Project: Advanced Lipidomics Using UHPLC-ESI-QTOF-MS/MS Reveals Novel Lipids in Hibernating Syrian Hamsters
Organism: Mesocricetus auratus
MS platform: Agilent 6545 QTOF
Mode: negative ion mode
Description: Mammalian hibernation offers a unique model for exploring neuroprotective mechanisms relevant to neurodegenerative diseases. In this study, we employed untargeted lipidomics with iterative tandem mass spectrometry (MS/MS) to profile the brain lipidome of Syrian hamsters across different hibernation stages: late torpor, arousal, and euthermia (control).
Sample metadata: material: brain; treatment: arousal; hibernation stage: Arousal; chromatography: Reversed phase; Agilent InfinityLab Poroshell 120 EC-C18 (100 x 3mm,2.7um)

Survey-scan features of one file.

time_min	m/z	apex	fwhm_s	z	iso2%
9.12	792.576	2.0e5	10	1	10
9.12	956.581	1.3e4	12	1	16
9.12	874.579	3.8e4	11	1	13
9.12	1038.584	4.9e3	12	1	20
9.15	748.529	1.3e5	10	1	10
9.17	830.531	1.3e4	11	1	21
9.18	912.533	5.1e3	11	1	21
9.25	395.389	8.6e3	31	1	7
9.29	892.606	1.4e4	8	1	19
9.31	786.609	1.6e4	9	1	14
9.34	648.535	1.7e4	11	1	9
9.35	625.516	3.5e4	11	1	-
9.36	676.512	3.1e4	11	1	9
9.36	598.496	2.4e4	11	1	34
9.37	622.543	8.0e5	9	1	8
9.37	562.520	4.2e4	9	1	8
9.39	901.597	2.9e4	15	-	-
9.41	818.593	3.5e5	14	1	11
9.42	900.594	6.3e4	15	-	-
9.42	902.599	7.6e3	16	-	-
9.42	788.544	6.4e3	29	-	-
9.43	579.393	5.2e3	54	1	-
9.44	982.597	1.9e4	16	1	15
9.48	1064.599	6.2e3	18	-	-
9.49	766.538	6.2e3	9	-	-
9.63	790.539	1.7e5	9	1	11
9.63	872.542	2.5e4	9	1	16
9.64	954.544	9.0e3	10	1	19
9.65	409.276	6.1e3	84	-	-
9.67	878.602	2.8e4	8	1	18
9.70	904.618	4.8e4	8	1	17
9.70	844.606	2.0e4	15	1	15
9.71	926.608	5.5e3	16	1	-
9.74	716.522	1.8e4	11	1	13
9.75	605.477	5.8e3	11	-	-
9.81	868.606	3.1e4	10	1	15
9.81	950.609	7.1e3	11	1	22
9.84	152.991	5.2e3	102	-	-
10.02	824.542	8.7e3	12	1	18
10.04	742.538	4.4e4	11	1	11
10.12	766.539	1.6e5	10	1	11
10.12	848.541	2.5e4	11	1	-
10.12	930.544	1.1e4	11	1	18
10.13	610.541	1.5e4	9	1	8
10.14	862.607	1.4e4	9	1	-
10.18	888.624	9.7e4	9	1	17
10.54	880.618	2.5e4	10	1	-
10.54	168.971	4.9e3	79	-	-
10.59	906.633	5.8e3	11	1	20
10.76	750.543	1.6e4	12	1	-
10.87	856.546	1.0e4	12	1	-
10.88	774.544	6.1e4	10	1	-
10.93	892.618	7.2e3	11	1	-
10.98	118.924	1.5e4	105	-	-
11.01	699.519	5.1e3	12	-	-
11.02	223.028	2.3e4	12	-	-
11.02	313.077	8.0e3	11	1	18
11.02	1190.279	5.5e3	9	1	108
11.03	940.000	2.4e4	120	-	-
11.03	239.059	1.5e4	12	1	14
11.03	804.611	7.2e3	14	1	-
11.04	165.040	5.2e3	10	1	14
11.05	776.559	4.5e4	12	-	-
11.06	858.561	8.2e3	12	1	17
11.06	864.623	8.0e3	8	-	-
11.07	777.562	1.9e4	12	1	-
11.09	700.527	1.8e4	11	1	-
11.11	890.639	2.2e4	7	1	19
11.19	770.615	8.1e4	7	1	11
11.19	830.635	1.9e4	7	1	-
11.19	912.637	7.5e3	7	1	19
11.20	792.554	1.3e4	6	1	15
11.21	806.591	2.5e4	7	1	42
11.21	884.607	8.0e3	6	1	-
11.22	833.610	3.6e4	7	1	18
11.23	468.281	7.2e3	8	-	-
11.24	856.645	1.5e4	8	1	17
11.24	910.622	6.6e3	5	1	-
11.24	882.645	6.4e3	4	1	-
11.25	796.630	6.1e4	6	1	13
11.25	859.626	2.4e4	4	1	15
11.25	832.607	2.4e4	5	-	-
11.26	938.653	5.1e3	7	1	20
11.26	725.530	8.9e3	9	-	-
11.27	726.544	1.7e5	7	1	9
11.27	808.547	2.9e4	8	1	13
11.27	890.549	1.1e4	9	1	16
11.27	876.622	5.5e3	5	1	50
11.30	750.544	1.3e5	6	1	11
11.30	832.547	2.6e4	6	1	18
11.30	842.727	4.9e3	6	1	24
11.31	914.549	9.5e3	6	1	-
11.31	650.552	5.5e4	7	1	8
11.31	724.518	1.0e4	7	-	-
11.31	696.486	9.1e3	7	1	17
11.31	664.567	6.0e3	8	1	13
11.32	624.559	3.6e6	6	1	9
11.32	627.533	4.0e5	7	1	7
11.32	600.513	2.4e5	6	1	33
11.32	564.536	1.8e5	6	1	7
11.32	678.529	1.5e5	7	1	7
11.32	848.807	1.6e4	6	1	18
11.32	820.776	1.2e4	6	1	17
11.32	649.555	1.1e4	8	-	-
11.32	610.540	5.4e3	7	1	17
11.33	644.461	7.9e3	6	1	92
11.33	648.568	5.1e3	6	-	-
11.35	112.985	1.2e4	42	-	-
11.36	127.054	7.7e3	40	-	-
11.37	675.520	5.0e4	6	1	11
11.37	817.643	2.0e4	6	1	15
11.37	899.645	5.3e3	6	1	17
11.41	776.559	8.0e3	7	1	-
11.41	820.607	9.5e4	5	1	12
11.41	902.609	2.7e4	5	1	14
11.41	984.612	1.2e4	5	1	17
11.41	1066.615	5.4e3	6	1	19
11.42	894.633	9.7e3	4	1	65
11.43	796.630	2.1e4	5	1	13
11.43	856.650	5.3e3	5	1	-
11.44	832.607	4.9e3	5	1	50
11.45	859.625	6.3e3	5	1	29
11.46	858.622	7.1e3	4	-	-
11.46	882.666	6.5e3	5	1	20
11.46	822.644	3.0e4	5	1	14
11.48	814.640	2.2e4	4	1	15
11.48	790.596	6.2e3	4	1	31
11.49	701.536	1.2e5	5	1	9
11.49	754.619	5.9e3	4	1	13
11.50	817.618	5.7e3	4	1	17
11.51	906.634	7.0e4	4	1	18
11.51	752.560	1.5e4	14	1	-
11.51	840.655	8.7e3	4	1	16
11.51	988.636	5.1e3	4	1	24
11.51	718.538	5.0e3	4	1	-
11.52	846.624	2.3e5	6	1	12
11.52	650.573	1.3e5	4	1	9
11.52	794.570	5.2e4	4	1	13
11.52	1010.628	2.2e4	6	1	17
11.52	653.547	1.4e4	5	1	11
11.52	704.544	1.0e4	5	1	9
11.52	876.572	8.6e3	4	1	18
11.52	651.520	6.1e3	5	1	-
11.52	590.551	4.9e3	4	1	-
11.53	928.626	5.8e4	6	1	14
11.53	1092.630	9.1e3	7	1	20
11.53	626.528	8.1e3	5	-	-
11.54	529.462	3.9e4	5	1	8
11.55	751.570	5.2e3	17	-	-
11.56	465.306	1.6e4	38	-	-
11.57	872.637	1.6e4	5	-	-
11.57	954.639	5.0e3	5	1	23
11.58	423.420	2.4e4	8	1	-
11.58	832.651	1.7e4	4	1	-
11.58	281.248	1.4e4	417	-	-
11.59	255.232	1.5e5	415	1	-
11.59	772.630	5.9e4	4	1	13
11.59	808.606	1.9e4	3	1	44
11.59	459.325	1.1e4	43	1	-
11.59	914.653	6.0e3	4	1	-
11.59	886.623	4.9e3	3	1	15
11.60	283.263	2.4e5	397	1	-
11.60	744.554	7.3e4	4	1	10
11.60	835.625	1.6e4	4	1	19
11.60	851.592	5.5e3	3	-	-
11.61	826.557	1.6e4	4	1	15
11.61	775.599	1.5e4	3	1	20
11.61	834.623	8.8e3	4	-	-
11.61	908.560	6.9e3	4	1	21
11.61	798.645	2.3e4	4	1	13
11.61	858.664	6.8e3	4	1	20
11.61	861.641	6.3e3	4	1	19
11.61	842.591	5.8e3	15	1	-
11.61	677.536	5.4e3	9	1	16
11.61	916.655	5.2e3	3	1	25
11.62	890.640	1.6e5	3	1	16
11.62	972.641	5.3e3	3	1	-
11.63	223.027	1.2e5	3	-	-
11.63	239.059	7.3e4	3	1	12
11.63	626.572	4.2e4	3	1	8
11.63	313.077	3.9e4	3	1	15
11.63	165.040	2.5e4	2	1	9
11.63	224.028	1.8e4	3	-	-
11.63	776.560	1.5e4	4	1	-
11.63	866.671	1.4e4	4	1	16
11.63	1264.298	1.2e4	3	1	-
11.63	297.046	1.1e4	3	1	16
11.63	225.025	1.1e4	3	1	-
11.63	149.009	9.8e3	3	1	-
11.63	852.576	5.8e3	5	1	18
11.63	842.624	5.1e3	4	1	-
11.63	869.647	5.0e3	4	-	-
11.64	770.569	2.1e4	4	1	13
11.64	629.546	7.2e3	4	1	-
11.65	784.630	3.7e4	4	1	12
11.65	820.606	1.2e4	4	1	40
11.65	844.648	8.7e3	4	1	-
11.66	810.646	6.9e4	3	1	11
11.66	873.641	1.8e4	3	1	14
11.66	870.665	1.5e4	3	1	-
11.66	952.669	6.2e3	4	1	-
11.66	466.308	5.5e3	38	-	-
11.66	849.626	4.9e3	4	1	-
11.66	801.608	9.1e3	4	1	21
11.68	908.650	7.2e4	3	1	17
11.71	623.572	2.9e4	4	1	10
11.71	816.656	1.7e4	4	1	15
11.71	824.661	5.4e3	4	1	-
11.71	521.274	5.2e3	27	-	-
11.71	638.572	5.5e4	3	1	8
11.71	641.546	1.5e4	3	1	10
11.71	470.278	9.0e3	15	1	13
11.71	819.634	7.3e3	3	-	-
11.71	614.527	7.0e3	3	1	37
11.71	792.611	6.7e3	3	1	44
11.71	692.545	5.2e3	4	1	-
11.72	842.671	6.0e3	3	1	19
11.73	305.022	5.8e3	16	-	-
11.74	892.655	6.3e4	3	1	16
11.74	683.525	2.6e4	3	1	13
11.74	387.025	6.9e3	14	1	-
11.74	469.027	5.5e3	13	-	-
11.75	804.591	1.7e4	5	1	16
11.76	817.603	1.3e4	3	1	-
11.77	778.576	1.6e5	3	1	11
11.77	860.578	3.5e4	3	1	14
11.77	942.581	1.5e4	3	1	17
11.77	1024.583	7.1e3	3	1	20
11.77	854.672	7.0e3	3	1	16
11.78	529.463	2.5e6	4	1	7
11.78	709.541	5.1e4	3	1	11
11.78	843.617	7.7e3	4	1	-
11.80	664.587	6.2e3	4	1	15
11.81	702.543	9.1e3	3	-	-
11.81	1338.316	8.9e3	2	1	-
11.81	1313.296	5.5e3	2	1	66
11.81	223.027	1.1e5	3	-	-
11.81	239.058	6.7e4	3	1	11
11.81	313.077	3.7e4	3	1	13
11.81	165.040	2.2e4	3	1	9
11.81	224.028	1.8e4	3	-	-
11.81	225.025	1.1e4	3	1	-
11.81	297.046	1.1e4	3	1	18
11.81	822.621	9.0e3	2	1	-
11.81	149.009	8.8e3	3	-	-
11.81	311.295	7.0e3	44	1	-
11.82	786.645	2.5e4	3	1	13
11.82	810.562	2.3e4	3	1	13
11.82	892.565	9.7e3	2	1	16
11.82	846.665	7.7e3	3	1	17
11.82	849.641	7.6e3	3	1	23
11.82	812.660	7.0e3	3	1	18
11.83	728.559	1.5e5	3	1	8
11.83	727.551	5.4e4	3	-	-
11.83	410.279	1.1e4	118	-	-
11.84	659.524	1.5e4	3	1	-
11.84	469.302	8.3e3	38	-	-
11.85	798.647	8.7e5	3	1	13
11.85	858.668	2.0e5	3	1	-
11.85	754.575	1.4e5	4	1	10
11.85	834.623	9.1e4	4	1	41
11.85	627.519	2.5e4	3	1	9
11.85	912.638	2.3e4	4	1	17
11.85	1554.228	2.2e4	2	1	46
11.85	958.627	1.3e4	3	1	23
11.85	930.597	8.8e3	3	1	20
11.85	1528.211	6.8e3	3	1	52
11.85	962.651	5.9e3	4	1	29
11.86	824.663	1.2e6	3	1	13
11.86	884.684	2.8e5	3	1	13
11.86	861.643	2.4e5	4	1	17
11.86	887.658	2.3e5	3	1	13
11.86	860.641	1.3e5	4	-	-
11.86	966.686	6.4e4	3	1	15
11.86	940.669	5.3e4	4	1	16
11.86	938.654	3.5e4	3	1	-
11.86	480.324	3.2e4	27	-	-
11.86	906.664	2.5e4	3	1	17
11.86	880.648	1.9e4	4	1	15
11.86	984.643	1.4e4	3	1	25
11.86	1580.243	1.3e4	2	1	53
11.86	1624.314	1.2e4	2	1	58
11.86	956.614	1.1e4	3	1	-
11.86	1022.672	1.0e4	4	1	24
11.86	988.667	8.7e3	4	1	18
11.86	1650.329	6.8e3	2	1	56
11.86	1108.932	6.0e3	3	1	32
11.86	1082.915	5.4e3	3	1	22
11.86	685.540	5.3e4	3	1	12
11.86	836.579	2.2e4	5	1	14
11.86	1048.688	1.4e4	5	1	18
11.86	305.214	5.3e3	392	1	-
11.87	467.302	9.0e4	35	1	-
11.87	1070.669	7.7e3	5	1	22
11.87	291.199	6.6e3	389	-	-
11.87	213.058	5.6e3	45	-	-
11.87	1044.654	5.4e3	5	1	22
11.88	653.536	1.1e5	3	1	-
11.88	409.276	3.7e4	88	-	-
11.88	407.281	1.8e4	37	1	-
11.88	918.581	7.5e3	6	1	19
11.88	293.176	5.0e3	395	-	-
11.89	527.482	2.3e4	3	1	-
11.89	437.435	2.1e4	5	1	5
11.89	521.367	1.7e4	29	-	-
11.89	277.183	8.0e3	392	1	-
11.90	579.393	5.0e4	21	-	-
11.90	481.322	1.3e4	28	-	-
11.90	507.353	8.7e3	36	1	-
11.90	285.221	4.9e3	3	-	-
11.91	703.553	7.8e5	3	1	11
11.91	655.563	1.2e5	3	1	7
11.91	628.543	4.7e4	3	1	34
11.91	679.507	3.0e4	3	1	35
11.91	592.566	2.3e4	3	1	9
11.91	211.061	5.9e3	42	1	-
11.91	652.589	7.3e5	3	1	10
11.91	223.027	1.1e5	3	1	9
11.91	239.059	6.7e4	3	1	11
11.91	313.077	3.5e4	3	1	13
11.91	780.590	2.0e4	4	1	14
11.91	165.040	1.9e4	3	1	9
11.91	297.046	1.1e4	3	-	-
11.91	149.009	8.9e3	3	-	-
11.91	862.594	5.4e3	3	1	20
11.92	678.603	6.0e4	4	1	14
11.92	679.551	5.5e4	3	1	-
11.92	580.395	2.1e4	20	-	-
11.92	681.574	1.1e4	5	1	-
11.92	522.369	6.5e3	30	1	-
11.93	868.689	3.6e5	3	1	14
11.93	808.667	8.3e4	3	1	13
11.93	871.677	7.5e4	3	-	-
11.93	844.644	7.3e4	3	1	46
11.93	842.672	4.4e4	3	1	-
11.93	950.691	4.1e4	3	1	16
11.93	922.659	1.3e4	3	1	-
11.93	1032.693	1.3e4	3	1	21
11.93	953.693	1.2e4	3	-	-
11.93	782.650	9.2e3	3	1	14
11.93	818.627	8.4e3	3	1	48
11.93	1035.696	5.0e3	3	-	-
11.94	981.019	1.2e5	652	1	-
11.95	527.446	4.9e4	3	1	-
11.96	479.322	9.9e4	26	-	-
11.96	581.393	9.8e3	23	-	-
11.96	800.663	8.7e5	3	1	13
11.96	860.684	2.4e5	3	1	16
11.96	863.658	2.3e5	3	1	12
11.96	704.619	1.7e5	3	1	10
11.96	836.639	1.4e5	3	1	39
11.96	826.678	1.3e5	3	1	13
11.96	942.686	7.7e4	3	1	15
11.96	914.654	3.6e4	3	1	14
11.96	886.698	3.3e4	3	1	16
11.96	889.673	3.0e4	3	1	17
11.96	862.654	2.4e4	3	-	-
11.96	882.664	2.2e4	3	1	-
11.96	1024.689	2.1e4	3	1	17
11.96	707.593	2.0e4	3	1	15
11.96	1046.670	1.3e4	3	1	-
11.96	960.644	1.2e4	3	1	26
11.96	968.700	1.2e4	3	1	18
11.96	932.613	9.8e3	3	1	24
11.96	964.667	9.7e3	3	1	-
11.96	758.590	6.4e3	3	1	-
11.96	772.585	5.7e3	4	1	-
11.96	339.325	5.7e3	36	-	-
11.96	1084.931	5.3e3	3	1	-
11.98	838.674	5.0e4	2	1	12
11.98	239.059	4.9e4	3	1	12
11.98	874.656	1.7e4	3	-	-
11.98	803.626	1.6e4	2	1	18
11.98	898.697	9.3e3	3	1	-
11.98	798.600	8.0e3	4	1	-
11.99	812.663	3.7e5	3	1	12
11.99	875.658	9.9e4	3	1	13
11.99	872.684	8.4e4	3	1	-
11.99	223.027	8.3e4	3	1	11
11.99	954.686	3.0e4	3	1	18
11.99	313.077	2.6e4	3	1	-
11.99	926.654	1.4e4	2	1	18
11.99	894.665	1.1e4	3	1	22
11.99	901.674	1.1e4	3	1	17
11.99	829.640	9.1e3	3	1	14
11.99	1036.689	8.7e3	3	1	21
11.99	944.613	5.2e3	2	1	-
11.99	976.667	5.1e3	3	1	-
12.00	848.640	7.2e4	3	1	37
12.00	1058.670	6.7e3	3	1	21
12.00	621.472	5.4e3	20	-	-
12.01	806.605	1.5e4	3	1	16
12.02	870.704	6.2e4	2	1	-
12.02	847.662	2.1e4	2	-	-
12.02	654.603	1.7e4	3	1	10
12.02	810.682	1.4e4	3	1	-
12.02	421.296	1.2e4	182	1	12
12.02	680.618	9.7e3	3	1	-
12.02	952.705	6.6e3	3	1	-
12.02	926.684	5.4e3	2	1	-
